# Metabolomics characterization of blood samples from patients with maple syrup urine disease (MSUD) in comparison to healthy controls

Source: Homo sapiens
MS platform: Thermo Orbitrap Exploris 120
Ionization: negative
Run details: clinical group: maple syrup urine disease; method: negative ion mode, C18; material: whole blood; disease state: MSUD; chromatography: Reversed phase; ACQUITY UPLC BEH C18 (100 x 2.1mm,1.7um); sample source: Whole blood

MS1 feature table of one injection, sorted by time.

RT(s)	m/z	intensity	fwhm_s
174	130.087	4.6e4	11
174	598.517	1.3e5	9
174	829.570	8.6e4	6
174	690.604	4.2e4	2
174	747.566	6.7e5	9
174	773.533	3.3e5	8
174	867.660	7.2e4	9
174	87.617	6.2e4	11
174	529.463	4.7e4	2
174	878.591	4.3e4	1
175	283.256	1.2e5	2
175	667.473	5.6e4	7
175	786.530	4.3e4	3
175	165.041	1.5e5	3
175	82.946	5.0e4	7
175	477.344	4.7e4	3
175	772.529	6.3e5	8
175	166.994	3.8e5	119
175	82.057	3.6e5	2
175	84.948	2.7e5	6
175	85.059	1.2e5	6
175	525.380	4.8e4	4
175	828.520	4.3e4	5
175	747.517	7.2e5	7
175	774.536	9.4e4	6
175	543.442	4.0e4	4
176	239.060	2.6e5	6
176	846.527	1.1e5	4
176	118.037	5.4e4	7
176	581.527	1.3e5	8
176	223.028	1.2e5	6
176	801.504	1.0e5	6
176	240.059	5.1e4	4
176	143.071	4.4e4	4
176	777.563	5.1e5	13
176	406.308	4.5e5	81
176	90.059	3.7e5	1
176	82.168	1.7e5	6
176	839.436	4.8e4	2
176	127.001	6.9e5	6
